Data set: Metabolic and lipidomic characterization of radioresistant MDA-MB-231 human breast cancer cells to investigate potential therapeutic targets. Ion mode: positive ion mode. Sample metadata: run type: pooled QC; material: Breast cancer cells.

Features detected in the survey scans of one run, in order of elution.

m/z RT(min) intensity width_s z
1155.9 1.21 2.0e4 4 1
703.7 1.21 1.9e4 2 -
752.4 1.21 1.9e4 7 -
777.5 1.21 1.9e4 1 -
617.3 1.21 2.2e4 3 -
627.5 1.21 2.1e4 8 -
835.1 1.21 1.9e4 2 1
754.5 1.21 1.9e4 1 -
639.3 1.21 1.8e4 6 -
609.2 1.22 3.2e4 13 -
1014.3 1.22 3.0e4 10 -
706.4 1.22 2.4e4 4 -
762.3 1.22 2.4e4 1 -
798.2 1.22 2.0e4 7 -
629.0 1.22 2.0e4 5 -
826.0 1.22 1.9e4 1 -
797.0 1.22 1.8e4 7 -
1071.8 1.22 1.8e4 10 -
613.0 1.22 2.8e4 7 -
783.6 1.22 2.4e4 11 -
504.6 1.22 2.2e4 3 -
1111.8 1.22 2.1e4 1 -
1069.1 1.22 1.9e4 1 1
813.2 1.22 1.9e4 6 -
592.7 1.22 3.6e4 3 -
720.0 1.22 3.0e4 4 -
537.4 1.22 2.3e4 1 -
764.4 1.22 2.2e4 5 -
730.4 1.22 2.2e4 2 -
707.4 1.22 1.9e4 5 -
591.6 1.22 1.8e4 4 -
832.8 1.22 2.4e4 17 -
1038.6 1.22 2.2e4 4 -
685.3 1.22 2.2e4 5 -
632.9 1.22 2.0e4 6 -
812.5 1.22 1.9e4 5 -
685.7 1.22 1.8e4 3 -
772.6 1.23 2.1e4 11 -
626.1 1.23 2.2e4 8 -
791.9 1.23 2.0e4 8 -
596.3 1.23 2.0e4 4 -
795.5 1.23 2.0e4 3 -
744.5 1.23 1.9e4 4 1
590.8 1.23 1.8e4 7 -
785.5 1.23 3.6e4 6 -
808.6 1.23 2.9e4 13 -
985.3 1.23 2.7e4 6 -
704.5 1.23 2.4e4 9 -
508.9 1.23 2.1e4 3 -
794.4 1.23 2.0e4 9 -
676.2 1.23 1.9e4 7 -
600.3 1.23 1.9e4 2 -
597.2 1.23 1.8e4 2 -
734.5 1.23 3.6e4 5 1
576.4 1.23 3.1e4 2 -
823.1 1.23 2.7e4 25 -
585.1 1.23 2.7e4 9 -
823.3 1.23 2.7e4 2 -
687.3 1.23 2.0e4 3 -
684.0 1.23 2.0e4 7 -
600.6 1.23 1.8e4 4 -
1071.2 1.23 1.8e4 1 1
591.8 1.23 2.2e4 1 -
836.5 1.23 1.9e4 8 -
1027.7 1.23 1.9e4 1 -
808.8 1.24 3.1e4 4 -
784.1 1.24 3.1e4 6 -
817.6 1.24 2.8e4 6 -
627.0 1.24 2.6e4 7 -
809.3 1.24 2.2e4 8 -
792.6 1.24 2.2e4 2 -
1033.7 1.24 2.0e4 12 -
747.9 1.24 2.0e4 13 -
1040.1 1.24 1.8e4 3 -
593.1 1.24 2.8e4 6 -
734.7 1.24 2.6e4 1 -
806.1 1.24 2.6e4 4 -
796.0 1.24 2.2e4 3 -
774.9 1.24 2.2e4 4 -
579.9 1.24 2.2e4 5 -
757.8 1.24 2.1e4 4 -
821.9 1.24 2.1e4 6 -
811.0 1.24 2.0e4 6 -
895.7 1.24 3.3e4 8 -
1168.3 1.24 2.3e4 6 1
798.7 1.24 2.3e4 5 -
824.7 1.24 2.3e4 5 -
763.4 1.24 2.0e4 6 -
706.5 1.24 2.9e4 8 -
718.9 1.24 2.8e4 2 -
798.8 1.24 2.5e4 4 -
825.2 1.24 2.3e4 5 -
504.5 1.24 2.2e4 4 -
1156.1 1.24 2.1e4 2 -
733.6 1.24 3.7e4 4 1
1037.1 1.24 2.4e4 10 1
1042.2 1.24 2.2e4 3 -
1057.1 1.24 2.2e4 1 -
808.2 1.24 2.2e4 1 -
624.9 1.24 2.1e4 1 -
640.7 1.24 2.0e4 2 -
1042.7 1.24 1.9e4 5 -
686.3 1.24 1.9e4 4 -
750.6 1.24 1.8e4 4 -
782.6 1.25 3.7e4 4 -
564.2 1.25 2.8e4 4 -
791.4 1.25 1.9e4 4 -
816.0 1.25 2.8e4 7 -
1026.0 1.25 2.4e4 2 -
842.5 1.25 2.1e4 8 -
1060.5 1.25 1.8e4 1 -
578.5 1.25 3.8e4 11 -
806.3 1.25 2.6e4 1 -
835.1 1.25 1.8e4 3 -
610.5 1.25 3.4e4 1 -
592.1 1.25 2.4e4 5 -
680.1 1.25 2.0e4 8 -
959.8 1.25 1.8e4 1 -
815.2 1.25 3.3e4 6 -
768.6 1.25 2.8e4 3 -
1009.1 1.26 3.0e4 2 -
758.2 1.26 2.8e4 1 -
633.0 1.26 2.4e4 6 -
579.8 1.26 2.4e4 3 -
792.7 1.26 2.4e4 3 -
794.6 1.26 2.3e4 4 -
532.5 1.26 2.0e4 1 -
615.3 1.26 2.7e4 1 -
484.7 1.26 2.0e4 3 -
795.6 1.26 1.9e4 2 -
830.7 1.26 1.9e4 4 -
775.5 1.26 3.4e4 2 -
579.4 1.26 2.5e4 8 -
628.4 1.26 2.1e4 4 -
703.3 1.26 2.6e4 4 -
834.4 1.26 2.4e4 12 -
796.2 1.26 2.4e4 4 -
834.5 1.26 2.2e4 15 -
774.3 1.26 2.2e4 4 -
684.3 1.26 2.1e4 4 -
812.8 1.26 2.1e4 2 1
1041.8 1.26 1.9e4 6 -
848.7 1.26 1.9e4 1 -
576.7 1.27 2.8e4 13 -
591.0 1.27 2.3e4 10 -
641.2 1.27 2.2e4 6 -
640.7 1.27 1.9e4 1 -
822.6 1.27 2.5e4 19 -
647.4 1.27 1.9e4 4 1
685.1 1.27 1.9e4 4 -
535.3 1.27 1.8e4 5 -
817.5 1.27 3.5e4 11 -
759.2 1.27 2.8e4 1 -
1099.7 1.27 2.3e4 1 -
772.2 1.27 2.3e4 1 1
1073.0 1.27 2.2e4 2 -
616.7 1.27 1.9e4 7 -
1064.9 1.27 1.9e4 2 -
1039.4 1.27 2.1e4 6 -
836.5 1.27 1.9e4 7 -
840.5 1.27 1.8e4 2 -
746.7 1.27 3.5e4 1 1
579.0 1.27 2.9e4 2 -
748.5 1.27 2.3e4 6 -
835.4 1.27 2.1e4 1 1
1038.1 1.27 1.9e4 3 -
784.6 1.28 3.7e4 8 -
562.7 1.28 3.2e4 3 -
895.7 1.28 3.0e4 7 -
1008.9 1.28 2.9e4 4 -
799.6 1.28 2.6e4 3 -
1169.2 1.28 2.2e4 10 -
985.6 1.28 2.1e4 2 -
622.4 1.28 1.8e4 5 -
592.3 1.28 2.7e4 3 -
831.3 1.28 2.0e4 13 -
730.4 1.28 1.9e4 5 -
769.4 1.28 1.8e4 3 -
750.2 1.28 1.8e4 1 -
790.2 1.28 2.9e4 11 -
533.2 1.28 1.8e4 6 -
789.6 1.28 3.4e4 10 1
790.2 1.28 2.7e4 10 -
896.7 1.28 2.1e4 4 -
1041.8 1.28 1.9e4 5 -
735.5 1.28 2.6e4 5 -
808.4 1.28 2.6e4 4 -
812.5 1.28 2.5e4 4 -
792.3 1.28 2.3e4 3 -
816.8 1.29 3.4e4 3 -
833.0 1.29 2.7e4 6 -
522.9 1.29 2.5e4 5 -
624.6 1.29 2.2e4 7 -
1070.7 1.29 2.1e4 2 -
594.0 1.29 3.4e4 5 -
612.9 1.29 2.3e4 13 -
796.0 1.29 2.2e4 4 -
630.9 1.29 1.9e4 4 -
1036.0 1.29 2.7e4 4 -
796.5 1.29 2.5e4 11 -
719.5 1.29 2.2e4 9 -
794.5 1.29 2.1e4 6 -
1071.3 1.29 2.0e4 4 -
843.0 1.29 1.9e4 9 -
639.0 1.29 1.9e4 5 -
815.0 1.29 2.9e4 11 -
834.7 1.29 2.8e4 10 -
508.9 1.29 2.4e4 2 -
795.5 1.29 1.9e4 4 -
1039.8 1.29 2.6e4 1 -
615.0 1.29 2.4e4 6 -
775.3 1.29 2.3e4 8 -
613.9 1.29 2.0e4 1 -
642.0 1.29 1.9e4 2 -
850.8 1.29 1.9e4 2 -
734.0 1.29 1.8e4 2 -
594.2 1.30 3.6e4 5 -
774.7 1.30 2.9e4 12 -
1014.3 1.30 2.6e4 5 -
790.7 1.30 2.2e4 1 -
686.0 1.30 2.0e4 10 -
735.4 1.30 1.9e4 3 -
813.5 1.30 1.8e4 6 -
782.5 1.30 3.6e4 3 -
810.7 1.30 2.6e4 2 -
832.9 1.30 2.5e4 13 -
791.2 1.30 2.2e4 11 -
1115.5 1.30 2.1e4 1 -
824.8 1.30 2.1e4 13 -
537.1 1.30 2.0e4 16 -
586.4 1.30 1.9e4 1 -
680.3 1.30 1.9e4 1 -
769.5 1.30 1.9e4 3 -
826.3 1.30 1.9e4 11 -
780.5 1.30 1.8e4 7 -
608.6 1.30 3.2e4 4 -
794.4 1.30 2.5e4 4 -
834.0 1.30 2.4e4 11 -
627.0 1.30 2.3e4 4 -
748.1 1.30 1.8e4 1 -
808.5 1.30 2.9e4 5 -
508.6 1.30 2.7e4 9 -
611.9 1.30 2.6e4 12 -
1034.3 1.30 2.6e4 1 -
631.0 1.30 2.0e4 7 -
730.5 1.30 1.9e4 7 -
578.2 1.30 1.9e4 1 -
768.4 1.30 3.3e4 10 -
532.3 1.30 3.2e4 2 -
595.9 1.30 2.3e4 8 -
504.6 1.30 2.1e4 3 -
777.2 1.30 2.1e4 6 -
809.2 1.30 2.1e4 10 -
1168.6 1.30 2.1e4 3 1
640.8 1.30 1.8e4 2 -
812.0 1.30 1.8e4 1 -
985.3 1.31 3.4e4 2 -
1036.7 1.31 2.5e4 11 -
704.4 1.31 2.4e4 6 -
591.3 1.31 2.2e4 3 -
805.6 1.31 2.1e4 3 -
593.4 1.31 2.0e4 2 -
1054.4 1.31 2.0e4 2 -
750.5 1.31 1.9e4 1 -
831.8 1.31 2.7e4 6 -
684.1 1.31 2.7e4 6 -
670.8 1.31 2.3e4 2 -
597.1 1.31 2.1e4 2 -
625.7 1.31 2.1e4 7 -
748.5 1.31 2.1e4 6 -
774.0 1.31 1.8e4 2 -
687.6 1.31 1.8e4 6 -
576.2 1.31 2.7e4 9 -
825.7 1.31 2.4e4 6 -
776.1 1.31 2.1e4 4 -
598.7 1.31 2.1e4 17 -
812.3 1.31 2.0e4 5 -
986.8 1.31 1.8e4 1 -
646.4 1.31 2.3e4 1 -
531.8 1.31 2.3e4 2 -
744.5 1.31 2.2e4 2 -
622.6 1.31 2.1e4 9 -
1039.9 1.31 1.9e4 4 -
600.6 1.31 1.8e4 4 -
792.4 1.31 2.6e4 4 1
1036.4 1.31 1.9e4 3 -
762.5 1.32 2.9e4 4 -
616.6 1.32 2.7e4 13 1
814.7 1.32 2.6e4 8 -
625.1 1.32 2.5e4 16 -
641.5 1.32 2.0e4 7 -
523.0 1.32 1.9e4 2 -
533.2 1.32 1.8e4 4 -
606.8 1.32 1.8e4 7 -
592.1 1.32 2.4e4 4 -
766.6 1.32 2.1e4 1 -
565.1 1.32 2.0e4 9 -
813.7 1.32 1.9e4 5 -
576.6 1.32 3.0e4 13 -
984.7 1.32 2.3e4 4 -
686.2 1.32 2.1e4 1 -
626.4 1.32 2.1e4 10 -
1041.4 1.32 2.0e4 8 -
734.5 1.32 3.6e4 7 -
1009.5 1.32 3.6e4 7 -
609.8 1.32 2.9e4 7 -
799.8 1.32 2.8e4 7 -
623.0 1.32 2.3e4 5 -
612.1 1.32 2.2e4 4 -
1038.2 1.32 2.1e4 1 -
766.4 1.32 2.0e4 2 -
613.0 1.32 3.1e4 7 -
810.5 1.32 2.7e4 6 -
825.1 1.32 2.4e4 5 -
614.9 1.32 2.2e4 11 -
806.5 1.32 2.2e4 9 -
626.1 1.32 1.9e4 3 -
532.2 1.33 3.8e4 7 -
754.5 1.33 2.4e4 1 -
718.6 1.33 2.4e4 2 -
627.6 1.33 2.1e4 9 -
1033.9 1.33 2.0e4 8 -
812.8 1.33 2.0e4 5 -
809.5 1.33 1.9e4 4 -
812.6 1.33 2.4e4 13 -
814.3 1.33 2.1e4 5 -
639.2 1.33 2.1e4 9 -
642.2 1.33 2.0e4 1 -
562.6 1.33 1.9e4 1 -
1057.1 1.33 1.8e4 3 1
820.9 1.33 2.7e4 13 -
823.0 1.33 2.4e4 6 -
484.9 1.33 1.9e4 5 -
610.3 1.33 3.6e4 10 -
986.5 1.33 3.3e4 1 -
805.0 1.33 2.9e4 5 -
684.0 1.33 2.2e4 6 -
563.8 1.33 2.0e4 3 -
630.5 1.33 1.9e4 2 -
598.1 1.33 1.9e4 2 -
719.5 1.33 1.9e4 5 -
1015.5 1.33 1.8e4 2 -
623.0 1.33 2.3e4 3 -
575.7 1.33 2.0e4 4 -
826.4 1.33 1.8e4 2 -
1009.3 1.34 3.5e4 4 -
595.4 1.34 3.0e4 3 -
522.3 1.34 2.1e4 4 -
657.0 1.34 1.9e4 1 -
730.5 1.34 1.9e4 5 -
895.9 1.34 3.1e4 11 -
687.2 1.34 2.4e4 3 -
703.5 1.34 2.2e4 5 -
1168.3 1.34 2.1e4 8 -
627.8 1.34 2.1e4 10 -
1033.8 1.34 2.0e4 2 -
850.4 1.34 2.0e4 3 -
1042.7 1.34 1.8e4 7 -
985.6 1.34 2.8e4 3 -
830.4 1.34 2.3e4 3 -
748.4 1.34 2.0e4 4 -
747.4 1.34 2.0e4 4 -
628.9 1.34 1.8e4 1 -
1082.0 1.34 1.8e4 1 -
719.9 1.34 2.4e4 2 -
641.1 1.34 2.3e4 13 -
537.3 1.34 2.3e4 2 -
686.9 1.34 1.9e4 2 -
985.2 1.35 3.0e4 6 -
783.5 1.35 2.6e4 9 -
614.6 1.35 2.0e4 5 -
1034.6 1.35 2.0e4 2 -
1072.6 1.35 1.9e4 3 -
504.6 1.35 1.8e4 3 -
640.4 1.35 1.8e4 10 -
718.5 1.35 3.7e4 10 1
627.0 1.35 2.4e4 9 -
780.3 1.35 2.0e4 2 1
1098.9 1.35 2.0e4 1 -
590.4 1.35 1.9e4 2 -
777.2 1.35 1.8e4 6 -
707.3 1.35 1.8e4 8 -
895.6 1.35 3.1e4 8 -
768.6 1.35 3.3e4 3 -
564.2 1.35 2.7e4 7 -
796.4 1.35 2.7e4 10 1
795.5 1.35 2.4e4 6 -
595.1 1.35 3.7e4 5 -
611.2 1.35 3.6e4 7 -
685.5 1.35 1.9e4 6 -
720.7 1.36 3.1e4 1 -
564.2 1.36 2.9e4 9 -
816.9 1.36 2.9e4 2 -
685.1 1.36 2.4e4 2 -
641.6 1.36 1.9e4 2 -
594.5 1.36 3.4e4 3 -
585.0 1.36 2.8e4 3 -
790.7 1.36 2.5e4 5 -
1042.9 1.36 2.0e4 2 -
944.0 1.36 1.9e4 3 -
